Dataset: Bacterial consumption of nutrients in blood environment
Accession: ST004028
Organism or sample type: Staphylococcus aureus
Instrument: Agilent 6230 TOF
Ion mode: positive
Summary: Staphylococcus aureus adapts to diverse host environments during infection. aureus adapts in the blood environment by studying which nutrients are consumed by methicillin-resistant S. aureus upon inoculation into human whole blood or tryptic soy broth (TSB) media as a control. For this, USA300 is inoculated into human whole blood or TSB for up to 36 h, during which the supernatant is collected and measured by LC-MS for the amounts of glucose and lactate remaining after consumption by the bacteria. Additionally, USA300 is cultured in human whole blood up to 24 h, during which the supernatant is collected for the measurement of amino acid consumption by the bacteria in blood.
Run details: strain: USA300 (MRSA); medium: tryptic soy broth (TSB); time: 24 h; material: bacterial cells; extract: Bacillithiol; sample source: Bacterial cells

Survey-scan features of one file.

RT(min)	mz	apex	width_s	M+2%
5.45	311.054	8.0e3	6	-
5.45	687.035	7.7e3	5	-
5.45	384.353	7.7e3	11	-
5.45	753.552	7.4e3	4	-
5.45	521.265	7.4e3	7	-
5.45	298.150	7.1e3	6	-
5.45	835.573	6.9e3	5	-
5.46	156.029	4.6e4	5	-
5.46	245.103	1.9e4	7	-
5.46	204.092	1.8e4	6	-
5.46	269.114	1.2e4	4	-
5.46	372.249	6.3e3	41	-
5.48	358.987	4.6e4	11	68
5.48	116.035	4.4e4	7	-
5.48	471.112	3.8e4	12	71
5.48	303.088	3.1e4	4	-
5.48	244.232	2.3e4	10	-
5.48	104.054	2.3e4	6	-
5.48	202.130	2.1e4	4	-
5.48	133.033	1.7e4	7	-
5.48	316.125	1.5e4	6	-
5.48	870.572	1.4e4	8	-
5.48	296.144	1.2e4	6	-
5.48	70.029	9.2e3	4	-
5.48	456.077	8.5e3	8	-
5.48	419.045	8.2e3	10	-
5.48	400.014	7.2e3	7	-
5.48	177.084	5.8e3	4	-
5.50	194.121	4.0e4	24	-
5.50	524.052	2.4e4	4	-
5.50	332.139	1.8e4	4	-
5.50	299.132	1.3e4	8	-
5.50	393.218	1.0e4	5	-
5.50	655.039	5.7e3	8	-
5.51	243.140	5.3e4	7	-
5.51	347.051	3.6e4	6	-
5.51	369.033	2.6e4	5	-
5.51	166.098	1.5e4	7	-
5.51	546.033	1.5e4	4	-
5.51	715.090	6.8e3	10	-
5.51	441.225	6.1e3	9	-
5.53	144.176	3.3e4	7	-
5.53	196.104	2.9e4	6	-
5.53	205.071	2.8e4	6	-
5.53	538.067	2.6e4	4	-
5.53	560.049	1.8e4	4	-
5.53	147.098	1.5e4	6	-
5.53	69.069	1.1e4	7	-
5.53	234.108	1.1e4	6	-
5.53	400.297	1.0e4	7	-
5.53	344.230	9.7e3	12	-
5.53	795.531	8.1e3	4	-
5.53	143.113	8.1e3	7	-
5.53	184.102	6.9e3	8	-
5.53	424.349	6.7e3	7	-
5.53	381.226	6.4e3	14	-
5.53	413.307	6.2e3	5	-
5.53	407.182	6.0e3	6	-
5.53	482.261	5.8e3	6	-
5.53	69.044	5.8e3	23	-
5.55	331.233	4.8e4	7	-
5.55	238.115	4.5e4	5	-
5.55	231.121	3.3e4	8	-
5.55	332.229	1.2e4	8	-
5.55	379.191	9.6e3	7	-
5.55	271.163	7.9e3	5	-
5.55	482.271	7.4e3	10	-
5.55	293.167	7.3e3	9	-
5.55	424.168	6.9e3	6	-
5.56	252.119	2.4e4	5	-
5.56	270.167	2.2e4	6	-
5.56	884.586	1.6e4	18	-
5.56	236.216	1.5e4	4	-
5.56	504.290	1.2e4	5	-
5.56	172.121	9.6e3	17	-
5.56	898.600	9.3e3	17	-
5.56	125.105	7.3e3	7	-
5.56	254.153	6.2e3	5	-
5.58	240.154	3.8e4	5	-
5.58	210.107	3.1e4	4	-
5.58	241.125	3.0e4	27	-
5.58	255.141	2.1e4	6	-
5.58	214.123	1.2e4	5	-
5.58	246.211	8.2e3	5	-
5.60	339.086	3.4e4	13	-
5.60	530.101	2.5e4	10	-
5.60	85.076	2.5e4	9	-
5.60	112.050	2.5e4	6	-
5.60	131.051	1.9e4	8	-
5.60	541.093	1.5e4	10	-
5.60	230.215	1.5e4	6	-
5.60	710.125	1.3e4	9	-
5.60	218.113	1.1e4	12	-
5.60	606.359	1.0e4	12	-
5.60	721.616	7.4e3	8	-
5.60	603.626	6.8e3	5	-
5.61	574.064	5.0e4	13	-
5.61	296.130	3.0e4	4	-
5.61	233.057	2.5e4	23	-
5.61	56.050	2.4e4	12	-
5.61	202.184	2.0e4	8	-
5.61	625.608	1.9e4	11	-
5.61	614.617	1.8e4	9	-
5.61	721.115	1.7e4	10	-
5.61	336.160	1.7e4	5	-
5.61	210.226	1.0e4	6	-
5.61	514.214	7.5e3	8	-
5.61	805.631	7.3e3	7	-
5.63	186.020	2.0e4	11	-
5.63	228.098	1.8e4	10	-
5.63	636.600	1.6e4	11	-
5.63	347.211	1.6e4	7	-
5.63	203.109	1.5e4	8	-
5.63	86.036	1.5e4	6	-
5.63	496.198	1.4e4	11	-
5.63	810.512	9.1e3	10	-
5.65	197.108	5.2e4	4	-
5.65	209.099	2.6e4	12	-
5.65	321.130	1.8e4	6	-
5.65	408.151	1.2e4	9	-
5.65	427.204	1.2e4	7	-
5.65	732.107	1.1e4	10	-
5.65	614.288	9.3e3	10	-
5.65	816.623	7.8e3	9	-
5.65	371.175	7.7e3	4	-
5.65	337.152	6.9e3	22	-
5.65	141.140	6.5e3	7	-
5.65	541.594	5.9e3	7	-
5.66	353.128	5.0e4	30	23
5.66	229.160	3.9e4	8	-
5.66	409.191	2.5e4	30	-
5.66	743.097	1.4e4	13	-
5.66	404.238	1.3e4	10	-
5.66	424.164	9.5e3	8	-
5.66	647.590	8.7e3	11	-
5.66	235.143	7.7e3	11	-
5.66	186.119	7.6e3	7	-
5.66	266.150	5.8e3	6	-
5.68	184.078	3.1e4	7	-
5.68	297.066	2.6e4	27	-
5.68	377.188	1.4e4	13	-
5.68	356.194	7.3e3	5	-
5.68	232.132	6.0e3	7	-
5.70	200.109	3.7e4	9	-
5.70	596.046	2.3e4	14	-
5.70	250.073	1.7e4	13	-
5.70	140.143	1.6e4	9	-
5.70	212.110	1.5e4	9	-
5.70	393.245	1.3e4	6	-
5.70	885.590	8.8e3	19	-
5.70	425.182	8.4e3	13	-
5.70	273.166	6.7e3	9	-
5.70	87.055	6.2e3	14	-
5.70	279.145	5.9e3	6	-
5.71	466.228	1.0e4	6	-
5.71	213.126	6.5e3	18	-
5.71	584.313	6.3e3	8	-
5.71	613.345	5.8e3	7	-
5.73	154.125	1.9e4	9	-
5.73	765.078	1.8e4	14	-
5.73	394.248	9.1e3	20	-
5.73	576.389	6.1e3	9	-
5.75	267.142	2.4e4	11	-
5.75	378.200	1.8e4	74	-
5.75	169.094	1.7e4	25	-
5.75	787.060	1.2e4	14	-
5.75	734.471	9.8e3	11	-
5.75	343.181	7.9e3	5	-
5.75	956.092	7.3e3	11	-
5.75	302.124	5.7e3	7	-
5.76	55.054	3.8e4	10	-
5.76	348.199	1.5e4	8	-
5.76	196.101	1.0e4	14	-
5.76	242.166	9.1e3	9	-
5.76	201.138	7.7e3	8	-
5.76	210.151	6.6e3	9	-
5.78	57.059	1.8e4	9	-
5.78	218.152	1.2e4	8	-
5.78	422.236	1.0e4	14	-
5.78	444.341	9.9e3	44	-
5.78	543.453	8.6e3	7	-
5.78	327.219	7.2e3	7	-
5.78	715.092	6.2e3	15	-
5.78	795.518	6.1e3	23	-
5.78	199.131	5.9e3	5	-
5.80	79.990	1.9e4	21	-
5.80	277.195	1.8e4	10	-
5.80	97.009	1.8e4	19	-
5.80	428.236	1.6e4	9	-
5.80	696.639	1.5e4	9	-
5.80	188.203	1.5e4	16	-
5.80	174.142	1.5e4	7	-
5.80	249.989	1.3e4	6	-
5.80	511.296	1.1e4	5	-
5.80	271.971	8.2e3	4	-
5.80	655.036	8.1e3	13	-
5.80	618.408	7.6e3	8	-
5.80	402.093	7.4e3	7	-
5.80	532.394	7.1e3	22	-
5.80	264.119	5.8e3	8	-
5.80	441.228	5.8e3	8	-
5.81	82.034	4.7e4	16	-
5.81	508.242	4.5e4	10	11
5.81	84.080	3.1e4	17	-
5.81	822.555	2.5e4	8	24
5.81	152.072	2.5e4	16	-
5.81	138.053	2.5e4	17	-
5.81	312.237	2.5e4	14	-
5.81	349.185	1.8e4	12	-
5.81	166.090	1.7e4	14	-
5.81	337.178	1.4e4	4	-
5.81	173.080	1.1e4	14	-
5.81	626.335	1.1e4	9	-
5.81	371.127	9.4e3	9	-
5.81	116.118	8.9e3	26	-
5.81	657.033	7.9e3	11	-
5.81	133.129	7.9e3	10	-
5.81	273.172	7.0e3	6	-
5.81	458.383	6.7e3	24	-
5.81	143.076	6.5e3	7	-
5.81	374.183	6.5e3	6	-
5.81	826.221	6.3e3	14	-
5.81	107.105	6.0e3	10	-
5.83	263.108	4.7e4	11	-
5.83	142.160	2.4e4	9	-
5.83	108.042	2.4e4	16	-
5.83	261.136	2.3e4	5	-
5.83	80.948	2.2e4	18	-
5.83	217.113	1.9e4	23	-
5.83	182.116	1.5e4	19	-
5.83	111.050	1.3e4	17	-
5.83	207.067	1.0e4	8	-
5.83	457.351	8.2e3	25	-
5.83	210.116	8.1e3	11	-
5.83	284.205	7.0e3	6	-
5.83	82.945	6.9e3	15	-
5.83	667.398	6.6e3	5	-
5.83	619.436	6.4e3	21	-
5.83	425.284	6.2e3	7	-
5.85	212.180	2.6e4	10	-
5.85	197.057	1.9e4	8	-
5.85	133.089	1.6e4	18	-
5.85	165.111	1.5e4	6	-
5.85	170.155	1.2e4	16	-
5.85	400.310	1.1e4	21	-
5.85	522.333	8.9e3	7	-
5.85	219.043	7.7e3	6	-
5.85	519.281	7.0e3	8	-
5.86	846.568	2.8e4	11	-
5.86	304.206	2.5e4	6	-
5.86	269.116	2.1e4	13	-
5.86	229.193	1.4e4	8	-
5.86	291.016	9.7e3	6	-
5.86	485.266	9.5e3	168	-
5.86	396.266	7.4e3	4	-
5.88	214.185	4.1e4	8	-
5.88	237.165	4.0e4	7	-
5.88	170.120	1.3e4	8	-
5.88	295.154	1.2e4	10	-
5.88	57.070	1.1e4	7	-
5.88	385.163	9.6e3	117	-
5.88	151.085	8.9e3	18	-
5.88	527.857	7.5e3	9	-
5.88	157.100	6.6e3	8	-
5.90	208.112	4.0e4	4	-
5.90	559.523	3.3e4	15	-
5.90	229.154	1.5e4	9	-
5.90	490.227	1.1e4	17	-
5.90	393.219	1.0e4	17	-
5.90	232.137	1.0e4	8	-
5.90	392.242	7.0e3	8	-
5.90	394.244	6.9e3	13	-
5.90	436.223	6.1e3	15	-
5.90	958.349	5.9e3	172	-
5.91	225.128	4.8e4	6	-
5.91	302.202	4.6e4	7	-
5.91	204.150	3.8e4	6	-
5.91	406.336	2.4e4	11	-
5.91	537.398	2.1e4	15	-
5.91	251.122	1.6e4	6	-
5.91	303.198	1.0e4	7	-
5.91	580.320	9.7e3	57	-
5.91	395.177	9.7e3	12	-
5.91	421.244	9.2e3	26	-
5.91	824.316	8.7e3	20	-
5.91	587.554	8.5e3	14	-
5.91	769.308	8.2e3	7	-
5.91	397.231	8.0e3	16	-
5.91	538.394	7.8e3	13	-
5.91	430.169	7.5e3	11	-
5.91	142.120	7.4e3	18	-
5.91	240.148	7.4e3	5	-
5.91	471.224	7.1e3	12	-
5.91	210.156	6.9e3	6	-
5.91	337.154	6.7e3	5	-
5.91	408.317	6.5e3	17	-
5.91	587.281	6.3e3	214	-
5.91	481.275	5.9e3	14	-
5.91	537.541	5.8e3	4	-
5.91	562.254	5.7e3	14	-
5.93	211.112	5.2e4	4	-
5.93	158.097	4.2e4	7	-
5.93	187.115	3.7e4	6	-
5.93	409.192	3.1e4	8	-
5.93	297.066	3.0e4	8	-
5.93	570.297	1.8e4	9	-
5.93	759.306	1.5e4	6	-
5.93	766.518	1.4e4	9	-
5.93	470.223	1.4e4	8	-
5.93	86.034	1.1e4	6	-
5.93	277.123	9.6e3	10	-
5.93	840.595	8.4e3	6	-
5.93	410.201	7.8e3	5	-
5.93	501.384	7.0e3	27	-
5.93	451.310	6.1e3	18	-
5.93	970.426	5.9e3	181	-
5.95	273.212	4.7e4	6	-
5.95	452.208	2.7e4	8	-
5.95	86.060	2.6e4	8	-
5.95	453.216	2.1e4	25	-
5.95	562.372	1.5e4	9	-
5.95	288.166	9.5e3	7	-
5.95	436.369	7.9e3	8	-
5.95	411.193	7.8e3	4	-
5.95	722.501	7.7e3	7	-
5.95	358.234	7.1e3	13	-
5.95	344.216	6.9e3	5	-
5.95	542.253	5.9e3	28	-
5.95	1013.449	5.8e3	180	-
5.96	177.094	4.4e4	6	-
5.96	792.546	2.0e4	7	-
5.96	216.141	2.0e4	9	-
5.96	340.207	1.4e4	4	-
5.96	165.122	1.3e4	4	-
5.96	480.395	1.3e4	8	-
5.96	313.200	1.2e4	7	-
5.96	217.119	1.2e4	6	-
5.96	135.054	9.8e3	8	-
5.96	410.333	8.8e3	5	-
5.96	482.281	8.5e3	28	-
5.96	479.249	8.3e3	6	-
5.96	224.178	7.4e3	10	-
5.96	513.440	6.1e3	4	-
5.96	320.982	5.8e3	4	-
5.98	192.124	4.5e4	9	-
5.98	126.068	4.0e4	6	-
5.98	464.236	3.6e4	9	-
5.98	203.141	3.3e4	9	-
5.98	101.103	3.2e4	6	-
5.98	478.234	2.7e4	8	-
5.98	172.119	2.6e4	5	-
5.98	338.203	2.1e4	4	-
5.98	346.231	2.0e4	10	-
5.98	158.046	1.9e4	6	-
5.98	296.147	1.8e4	6	-
5.98	262.186	1.8e4	173	-
5.98	55.029	1.8e4	12	-
5.98	220.154	1.7e4	9	-
5.98	666.631	1.7e4	7	-
5.98	465.246	1.5e4	6	-
5.98	278.211	1.3e4	6	-
5.98	115.051	1.2e4	5	-
5.98	339.207	1.2e4	6	-
5.98	247.181	1.2e4	5	-
5.98	199.075	1.1e4	6	-
5.98	596.326	1.1e4	6	-
5.98	524.409	8.7e3	5	-
5.98	322.200	8.6e3	9	-
5.98	380.249	7.1e3	6	-
6.00	365.149	5.1e4	5	-
6.00	112.050	4.0e4	7	-
6.00	206.166	2.9e4	4	-
6.00	751.263	2.1e4	6	-
6.00	263.022	2.0e4	7	-
6.00	246.161	1.6e4	7	-
6.00	379.313	1.5e4	6	-
6.00	933.324	1.5e4	5	-
6.00	445.094	1.3e4	5	-
6.00	366.159	1.1e4	6	-
6.00	627.159	1.0e4	5	-
6.00	224.115	9.5e3	17	-
6.00	263.192	8.8e3	8	-
6.00	265.019	7.2e3	5	-
6.00	234.164	6.5e3	5	-
6.00	761.375	6.4e3	175	-
6.00	97.076	6.3e3	6	-
6.01	192.176	3.1e4	6	-
6.01	189.137	2.9e4	5	-
6.01	569.196	2.8e4	6	-
6.01	134.080	2.5e4	6	-
6.01	517.376	6.5e3	173	-
6.03	263.104	2.3e4	7	-
6.03	637.182	2.2e4	4	-
6.03	819.248	1.3e4	4	-
6.03	331.010	1.1e4	5	-
6.03	310.207	9.7e3	10	-
6.03	235.175	7.1e3	5	-
6.03	218.153	6.3e3	6	-
6.05	175.061	4.6e4	5	-
6.05	341.038	4.4e4	5	-
